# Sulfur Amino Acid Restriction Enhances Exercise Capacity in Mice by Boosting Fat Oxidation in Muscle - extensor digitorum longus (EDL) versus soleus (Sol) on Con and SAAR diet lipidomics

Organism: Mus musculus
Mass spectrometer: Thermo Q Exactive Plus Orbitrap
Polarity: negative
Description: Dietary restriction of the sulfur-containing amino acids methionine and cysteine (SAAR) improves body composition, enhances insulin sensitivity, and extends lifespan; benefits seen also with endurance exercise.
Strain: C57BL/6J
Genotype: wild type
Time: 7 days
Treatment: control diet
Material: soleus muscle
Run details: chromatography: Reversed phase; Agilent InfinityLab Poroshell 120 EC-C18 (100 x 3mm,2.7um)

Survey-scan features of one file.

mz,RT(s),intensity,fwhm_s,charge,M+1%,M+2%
701.585,711,4.0e4,17,1,44,-
706.958,711,3.9e4,59,-,-,-
896.567,711,2.7e4,10,-,-,-
353.216,711,2.2e4,49,-,-,-
286.000,711,2.2e4,40,-,-,-
307.157,711,2.1e4,27,-,-,-
381.231,711,2.1e4,59,-,-,-
679.634,711,2.1e4,9,-,-,-
692.559,711,2.0e4,17,-,-,-
347.171,711,1.5e4,16,-,-,-
383.144,711,1.5e4,20,-,-,-
355.176,711,1.5e4,30,-,-,-
690.962,712,6.4e4,61,-,-,-
761.942,712,2.6e4,16,-,-,-
339.291,712,2.2e4,14,-,-,-
243.197,712,2.1e4,11,-,-,-
396.146,712,2.0e4,31,-,-,-
241.072,712,1.9e4,21,-,-,-
339.145,712,1.9e4,14,-,-,-
479.255,712,1.7e4,19,-,-,-
704.963,712,1.6e4,7,-,-,-
491.225,714,1.8e5,10,1,36,47
771.518,714,8.5e4,10,1,44,-
491.317,714,6.2e4,15,1,40,-
518.243,714,5.8e4,9,1,44,-
711.009,714,2.9e4,59,-,-,-
265.947,714,2.6e4,59,-,-,-
309.102,714,2.3e4,26,-,-,-
407.293,714,2.0e4,13,-,-,-
293.140,714,1.8e4,39,-,-,-
552.341,714,1.8e4,9,-,-,-
527.256,714,1.7e4,24,-,-,-
285.171,714,1.6e4,7,-,-,-
427.234,714,1.5e4,21,-,-,-
383.317,715,1.1e5,11,1,27,-
819.518,715,8.1e4,11,1,57,-
416.317,715,4.4e4,10,-,-,-
704.559,715,2.9e4,10,-,-,-
752.580,715,2.8e4,57,-,-,-
323.150,715,1.8e4,11,-,-,-
271.082,715,1.8e4,39,-,-,-
924.596,717,7.4e4,15,1,63,-
823.624,717,2.4e4,31,-,-,-
463.379,717,2.1e4,6,-,-,-
343.140,717,1.9e4,36,-,-,-
327.191,717,1.8e4,16,-,-,-
845.603,717,1.8e4,17,-,-,-
468.282,717,1.7e4,31,-,-,-
698.606,717,1.7e4,7,-,-,-
315.254,717,1.6e4,6,-,-,-
513.343,718,3.6e4,8,-,-,-
245.895,718,2.2e4,24,-,-,-
215.010,718,2.1e4,9,-,-,-
343.176,718,2.1e4,11,-,-,-
881.517,719,5.9e4,10,-,-,-
255.087,719,4.9e4,58,-,-,-
466.309,721,1.0e5,7,-,-,-
611.276,721,8.6e4,6,-,-,-
450.244,721,6.3e4,11,-,-,-
402.301,721,6.1e4,7,-,-,-
243.087,721,5.9e4,14,-,-,-
217.108,721,4.8e4,25,-,-,-
978.778,722,1.8e5,6,-,-,-
221.852,722,1.5e5,10,-,-,-
273.134,722,1.3e5,15,-,-,-
266.151,722,1.3e5,27,-,-,-
459.227,722,1.2e5,11,-,-,-
241.108,722,1.1e5,14,-,-,-
468.186,722,9.5e4,7,-,-,-
361.276,722,8.8e4,7,-,-,-
365.044,722,4.6e4,8,-,-,-
758.965,722,4.6e4,20,-,-,-
483.133,722,4.5e4,57,-,-,-
327.218,722,3.8e4,18,-,-,-
527.395,722,3.3e4,10,-,-,-
711.579,722,2.7e4,10,-,-,-
219.855,724,1.9e5,10,-,-,-
512.245,724,1.8e5,11,-,-,-
459.143,724,1.7e5,8,-,-,-
223.886,724,1.7e5,7,-,-,-
455.145,724,1.7e5,8,-,-,-
383.189,724,1.7e5,10,-,-,-
977.773,724,1.7e5,7,-,-,-
221.155,724,1.6e5,14,-,-,-
490.147,724,1.4e5,8,-,-,-
488.150,724,1.4e5,10,-,-,-
298.156,724,1.4e5,23,-,-,-
283.720,724,1.3e5,10,-,-,-
505.228,724,1.2e5,13,-,-,-
967.880,724,1.2e5,6,1,42,-
287.287,724,1.2e5,8,-,-,-
659.452,724,1.1e5,10,1,41,-
281.177,724,1.1e5,11,-,-,-
729.479,724,1.1e5,7,-,-,-
351.251,724,1.0e5,14,-,-,-
403.264,724,9.7e4,10,-,-,-
683.594,724,9.3e4,8,-,-,-
327.145,724,7.5e4,13,-,-,-
877.213,724,5.3e4,6,-,-,-
758.951,724,4.6e4,10,-,-,-
504.117,724,4.6e4,10,-,-,-
553.001,724,3.1e4,7,-,-,-
650.950,724,2.8e4,71,-,-,-
381.241,725,1.9e5,8,-,-,-
867.187,725,1.7e5,8,1,65,80
297.047,725,1.6e5,7,-,-,-
460.145,725,1.5e5,7,-,-,-
725.641,725,1.5e5,11,-,-,-
282.808,725,1.4e5,8,-,-,-
647.476,725,1.3e5,10,-,-,-
539.504,725,1.2e5,11,-,-,-
463.146,725,1.2e5,7,-,-,-
241.144,725,1.2e5,16,-,-,-
245.103,725,1.2e5,10,-,-,-
662.970,725,1.2e5,8,-,-,-
835.526,725,1.1e5,8,-,-,-
664.965,725,1.1e5,15,-,-,-
513.247,725,1.0e5,8,-,-,-
243.123,725,9.9e4,7,-,-,-
857.518,725,9.8e4,11,-,-,-
457.143,725,8.1e4,10,-,-,-
701.499,725,5.0e4,11,-,-,-
299.113,725,4.4e4,13,-,-,-
445.243,725,4.3e4,15,-,-,-
371.171,725,4.2e4,17,-,-,-
689.558,725,4.0e4,11,-,-,-
241.001,725,3.1e4,13,-,-,-
223.850,725,3.0e4,24,-,-,-
403.197,725,2.9e4,98,-,-,-
225.025,726,1.7e5,7,-,-,-
822.529,726,1.3e5,16,1,51,-
288.995,726,1.0e5,8,-,-,-
271.119,726,9.9e4,13,-,-,-
417.212,726,9.3e4,8,-,-,-
259.118,726,8.5e4,13,-,-,-
665.965,726,8.5e4,11,-,-,-
240.059,726,8.4e4,7,-,-,-
207.102,726,7.9e4,8,-,-,-
742.665,726,6.8e4,8,-,-,-
724.665,726,3.9e4,13,-,-,-
275.150,726,3.5e4,13,-,-,-
387.202,726,3.3e4,81,-,-,-
235.098,726,2.8e4,101,-,-,-
497.167,728,8.7e4,192,-,-,-
497.078,728,5.9e4,8,-,-,-
213.077,728,5.6e4,14,-,-,-
313.130,728,5.1e4,6,-,-,-
345.280,729,8.9e4,11,-,-,-
222.830,729,5.0e4,167,-,-,-
919.880,731,8.9e4,8,1,56,-
733.550,731,8.2e4,7,-,-,-
333.280,731,4.8e4,6,-,-,-
806.498,731,4.6e4,16,1,67,-
255.105,731,4.2e4,53,-,-,-
423.384,731,3.1e4,51,-,-,-
263.165,731,3.0e4,33,-,-,-
767.688,731,2.7e4,14,-,-,-
621.372,732,4.4e4,7,-,-,-
713.584,732,3.4e4,6,-,-,-
489.250,732,3.3e4,46,-,-,-
863.447,732,3.0e4,43,-,-,-
719.344,732,2.8e4,14,-,-,-
369.301,733,1.5e5,11,1,26,-
681.616,733,5.4e4,10,1,64,-
806.532,733,3.9e4,16,-,-,-
494.400,733,3.8e4,9,-,-,-
907.535,733,2.8e4,9,-,-,-
883.535,735,9.6e4,10,1,58,-
235.974,735,3.5e4,53,-,-,-
231.979,735,3.4e4,54,-,-,-
362.982,735,3.0e4,38,-,-,-
816.520,735,2.9e4,6,-,-,-
341.270,735,2.3e4,33,-,-,-
387.026,736,8.5e4,60,-,-,-
295.264,736,5.5e4,13,-,-,-
666.472,736,5.1e4,9,-,-,-
253.827,736,4.2e4,58,-,-,-
223.840,736,4.1e4,54,-,-,-
691.963,736,4.1e4,60,-,-,-
749.603,736,4.0e4,13,-,-,-
261.813,736,4.0e4,56,-,-,-
239.202,736,3.2e4,56,-,-,-
284.130,736,2.7e4,33,-,-,-
401.218,736,2.3e4,29,-,-,-
761.391,736,2.1e4,17,-,-,-
503.229,736,2.1e4,17,-,-,-
203.799,736,2.1e4,11,-,-,-
939.850,738,9.8e4,11,1,68,-
911.819,738,5.4e4,10,-,-,-
793.504,738,4.0e4,7,-,-,-
267.144,738,2.8e4,26,-,-,-
391.283,738,2.4e4,7,-,-,-
388.156,738,2.2e4,29,-,-,-
759.968,738,1.6e4,10,-,-,-
769.572,739,1.7e5,10,1,46,-
736.516,739,1.4e5,11,1,33,-
787.531,739,9.9e4,16,1,54,-
372.317,739,8.1e4,9,-,-,-
813.566,739,6.6e4,9,1,50,-
967.756,739,5.1e4,10,1,62,-
256.822,739,4.4e4,56,-,-,-
597.564,739,4.0e4,6,-,-,-
995.785,739,3.5e4,9,-,-,-
454.265,739,2.9e4,9,-,-,-
953.738,739,2.7e4,7,-,-,-
818.417,739,2.6e4,11,-,-,-
285.170,739,2.3e4,11,-,-,-
407.293,739,2.3e4,20,-,-,-
267.196,739,2.3e4,27,-,-,-
665.355,739,2.0e4,10,-,-,-
253.108,739,2.0e4,11,-,-,-
804.519,741,1.0e5,10,1,48,-
537.489,741,9.7e4,10,1,36,-
790.503,741,6.5e4,11,-,-,-
413.218,741,6.3e4,10,-,-,-
655.575,741,5.6e4,10,-,-,-
981.770,741,4.7e4,10,1,55,-
777.622,741,3.7e4,26,-,-,-
809.519,741,3.7e4,13,-,-,-
816.420,741,3.5e4,7,-,-,-
363.252,741,3.5e4,56,-,-,-
803.634,741,3.4e4,44,-,-,-
773.641,741,3.3e4,13,-,-,-
338.240,741,2.6e4,48,-,-,-
379.156,741,2.6e4,41,-,-,-
255.160,741,2.5e4,46,-,-,-
437.209,741,2.4e4,26,-,-,-
423.112,741,2.3e4,48,-,-,-
567.297,741,2.0e4,30,-,-,-
302.940,741,2.0e4,14,-,-,-
704.962,741,1.7e4,13,-,-,-
305.023,742,5.3e4,58,-,-,-
921.734,742,3.8e4,11,1,72,-
833.517,742,2.9e4,30,-,-,-
286.000,742,2.9e4,58,-,-,-
835.504,742,2.8e4,11,-,-,-
568.125,742,2.0e4,10,-,-,-
369.127,742,2.0e4,14,-,-,-
519.297,742,2.0e4,24,-,-,-
810.528,743,4.2e4,16,-,-,-
577.520,743,3.3e4,14,-,-,-
468.282,743,2.2e4,24,-,-,-
323.189,743,2.1e4,26,-,-,-
290.969,743,1.8e4,7,-,-,-
773.534,745,4.9e4,10,1,60,-
484.306,745,4.0e4,6,-,-,-
236.971,745,3.3e4,71,-,-,-
570.474,745,3.2e4,9,-,-,-
668.321,745,2.4e4,6,-,-,-
832.514,746,4.5e4,17,-,-,-
553.281,746,3.0e4,56,-,-,-
453.205,746,2.4e4,40,-,-,-
313.130,746,2.3e4,13,-,-,-
771.518,748,7.7e4,14,1,46,-
924.597,748,2.8e4,9,-,-,-
422.320,748,2.5e4,6,-,-,-
327.191,748,2.1e4,36,-,-,-
301.145,748,1.9e4,13,-,-,-
821.648,748,1.8e4,10,-,-,-
820.515,749,9.6e4,11,1,49,-
265.849,749,3.9e4,58,-,-,-
896.567,749,3.9e4,7,-,-,-
446.364,749,3.7e4,7,-,-,-
701.334,749,2.7e4,9,-,-,-
417.301,749,2.6e4,7,-,-,-
307.264,749,2.3e4,20,-,-,-
707.958,749,2.2e4,11,-,-,-
799.530,749,2.0e4,14,-,-,-
243.197,749,1.9e4,9,-,-,-
416.075,749,1.8e4,14,-,-,-
237.077,749,1.7e4,11,-,-,-
411.158,751,5.7e4,58,-,-,-
258.819,751,4.2e4,56,-,-,-
816.521,751,3.1e4,10,-,-,-
885.546,751,2.9e4,6,-,-,-
684.598,751,2.8e4,16,-,-,-
215.165,751,1.8e4,13,-,-,-
283.420,752,5.2e4,30,-,-,-
220.845,752,1.8e4,14,-,-,-
242.221,753,2.5e4,50,-,-,-
554.313,753,2.2e4,20,-,-,-
200.950,753,1.6e4,10,-,-,-
364.322,755,9.0e4,11,1,29,-
835.537,755,8.4e4,20,-,-,-
821.608,755,7.6e4,29,1,72,-
763.284,755,2.9e4,14,-,-,-
285.171,755,2.0e4,17,-,-,-
697.603,756,1.3e5,14,-,-,-
721.504,756,8.1e4,10,1,47,-
551.505,756,3.0e4,9,-,-,-
365.343,756,2.3e4,7,-,-,-
455.166,756,2.0e4,14,-,-,-
310.177,756,1.9e4,14,-,-,-
860.546,758,1.7e5,10,-,-,-
434.309,758,4.8e4,10,-,-,-
846.530,758,4.3e4,10,1,57,-
203.905,758,2.2e4,29,-,-,-
800.527,758,2.0e4,10,-,-,-
915.599,759,1.3e5,10,1,53,21
951.577,759,4.0e4,10,1,77,-
978.595,759,3.9e4,6,-,-,-
975.621,759,3.0e4,6,-,-,-
250.054,759,2.9e4,57,-,-,-
665.547,759,2.6e4,6,-,-,-
672.293,761,1.3e5,9,1,35,-
813.548,761,8.4e4,11,1,35,-
768.312,761,7.5e4,14,-,-,-
521.494,761,4.6e4,13,-,-,-
299.866,761,4.1e4,50,-,-,-
243.899,761,4.0e4,48,-,-,-
335.296,761,3.8e4,17,-,-,-
379.283,761,3.5e4,7,-,-,-
734.310,761,2.5e4,7,-,-,-
685.603,761,2.0e4,10,-,-,-
727.602,762,6.8e4,16,1,51,-
712.622,762,3.1e4,14,-,-,-
646.955,762,2.2e4,40,-,-,-
504.348,763,3.4e4,7,-,-,-
829.577,765,6.2e4,11,1,52,-
774.508,765,3.7e4,10,1,62,-
469.029,765,3.7e4,54,-,-,-
753.533,765,2.7e4,7,-,-,-
369.128,765,2.4e4,16,-,-,-
713.585,765,2.2e4,11,-,-,-
427.306,765,2.2e4,27,-,-,-
410.162,765,2.2e4,27,-,-,-
313.130,765,2.0e4,6,-,-,-
313.079,766,1.2e5,11,1,24,-
239.060,766,1.1e5,11,-,-,-
941.206,766,1.0e5,7,1,71,94
705.571,766,1.0e5,14,1,43,29
829.521,766,8.9e4,10,1,56,-
297.047,766,6.3e4,10,-,-,-
805.478,766,4.2e4,7,-,-,-
342.112,766,4.1e4,56,-,-,-
224.028,766,4.1e4,14,-,-,-
688.967,766,3.3e4,58,-,-,-
483.133,766,3.0e4,56,-,-,-
731.622,768,4.2e4,17,-,-,-
201.904,768,3.7e4,67,-,-,-
323.296,769,6.6e4,16,-,-,-
425.364,769,4.4e4,23,-,-,-
951.234,769,3.4e4,9,1,65,-
341.270,769,2.3e4,9,-,-,-
341.966,769,2.3e4,47,-,-,-
457.369,771,6.7e4,9,-,-,-
337.205,771,3.1e4,60,-,-,-
684.600,771,2.7e4,13,-,-,-
235.098,771,2.5e4,47,-,-,-
383.168,771,2.4e4,30,-,-,-
245.984,771,1.9e4,20,-,-,-
991.552,772,5.7e4,10,1,73,-
956.849,772,4.1e4,58,-,-,-
943.554,772,3.9e4,9,-,-,-
692.960,772,3.2e4,53,-,-,-
758.975,772,2.8e4,14,-,-,-
297.135,772,2.8e4,54,-,-,-
225.186,772,2.7e4,30,-,-,-
357.156,772,2.7e4,64,-,-,-
835.504,772,2.6e4,11,-,-,-
770.663,772,2.4e4,11,-,-,-
812.501,773,1.1e5,10,1,58,-
263.852,773,6.0e4,58,-,-,-
804.518,773,5.7e4,11,1,48,-
943.508,773,4.0e4,10,1,58,-
379.083,773,3.5e4,46,-,-,-
761.946,773,3.0e4,10,-,-,-
404.105,773,2.9e4,44,-,-,-
753.577,773,2.6e4,27,-,-,-
235.134,773,2.5e4,16,-,-,-
623.574,773,2.3e4,23,-,-,-
461.239,773,2.2e4,7,-,-,-
445.244,773,2.1e4,13,-,-,-
967.553,775,1.3e5,11,1,63,-
822.530,775,7.0e4,9,-,-,-
870.548,775,5.9e4,14,1,54,-
894.502,775,5.4e4,9,1,46,-
807.610,775,5.1e4,53,-,-,-
763.274,775,4.0e4,14,1,57,-
794.536,775,3.7e4,6,-,-,-
301.129,775,3.4e4,70,-,-,-
679.633,775,2.7e4,11,-,-,-
271.155,775,2.3e4,57,-,-,-
388.156,775,2.2e4,16,-,-,-
512.289,775,2.1e4,29,-,-,-
355.286,775,2.1e4,27,-,-,-
790.634,776,1.1e5,63,-,-,-
520.351,776,3.6e4,23,-,-,-
833.562,776,3.0e4,11,-,-,-
299.114,776,2.7e4,23,-,-,-
267.144,776,2.7e4,21,-,-,-
815.604,776,2.7e4,33,-,-,-
206.906,776,2.6e4,34,-,-,-
774.640,776,2.0e4,19,-,-,-
355.176,776,2.0e4,16,-,-,-
327.218,776,2.0e4,23,-,-,-
664.293,778,6.5e4,9,-,-,-
811.588,778,3.9e4,44,-,-,-
761.301,778,2.3e4,10,-,-,-
627.500,779,1.2e5,9,1,45,-
